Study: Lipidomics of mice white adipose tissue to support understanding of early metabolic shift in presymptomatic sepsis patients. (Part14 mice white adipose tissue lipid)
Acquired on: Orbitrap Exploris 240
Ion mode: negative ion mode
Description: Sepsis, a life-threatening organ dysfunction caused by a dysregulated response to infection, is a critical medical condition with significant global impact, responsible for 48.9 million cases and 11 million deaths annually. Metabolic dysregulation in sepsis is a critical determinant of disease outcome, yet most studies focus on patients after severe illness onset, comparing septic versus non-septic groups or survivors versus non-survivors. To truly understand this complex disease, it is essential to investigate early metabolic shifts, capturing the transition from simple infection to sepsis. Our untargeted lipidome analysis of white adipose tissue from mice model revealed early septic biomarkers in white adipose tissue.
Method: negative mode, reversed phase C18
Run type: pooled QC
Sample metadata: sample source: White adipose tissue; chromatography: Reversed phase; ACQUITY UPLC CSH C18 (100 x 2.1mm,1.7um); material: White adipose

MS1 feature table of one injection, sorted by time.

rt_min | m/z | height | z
9.93 | 982.044 | 1.2e6 | 1
9.93 | 1056.043 | 1.2e6 | 1
9.93 | 1060.040 | 5.8e5 | 1
9.94 | 1048.012 | 1.7e6 | 1
9.94 | 1046.013 | 1.4e6 | 1
9.94 | 966.109 | 1.1e6 | -
9.94 | 1037.982 | 4.6e5 | 1
9.94 | 880.606 | 3.5e5 | 1
9.95 | 1091.161 | 3.6e5 | 1
9.95 | 1160.054 | 3.6e5 | -
9.96 | 1139.154 | 7.3e5 | 1
9.96 | 1063.135 | 5.2e5 | 1
9.96 | 1061.137 | 4.0e5 | 1
9.96 | 1113.135 | 3.6e5 | 1
9.97 | 1088.144 | 5.3e5 | 1
9.97 | 1134.059 | 3.5e5 | 1
9.98 | 968.102 | 1.1e6 | 1
9.98 | 967.107 | 9.0e5 | -
9.98 | 976.132 | 5.4e5 | -
9.98 | 948.179 | 4.7e5 | -
9.98 | 1198.029 | 4.6e5 | 1
9.98 | 1162.054 | 4.1e5 | 1
9.99 | 956.071 | 3.6e5 | 1
10.01 | 958.070 | 5.1e5 | 1
10.01 | 221.842 | 3.6e5 | -
10.03 | 219.845 | 5.6e5 | -
10.03 | 724.309 | 3.7e5 | 1
10.06 | 205.840 | 3.3e5 | -
10.08 | 1088.122 | 4.1e5 | -
10.09 | 1046.200 | 9.1e5 | 1
10.10 | 1074.093 | 2.4e6 | 1
10.10 | 1019.182 | 2.3e6 | 1
10.10 | 1082.121 | 2.2e6 | 1
10.11 | 1021.182 | 3.1e6 | 1
10.11 | 1097.198 | 2.0e6 | 1
10.11 | 1053.167 | 1.2e6 | 1
10.11 | 998.093 | 5.5e5 | 1
10.12 | 1072.094 | 2.1e6 | 1
10.13 | 984.206 | 2.9e6 | -
10.13 | 748.528 | 6.1e5 | 1
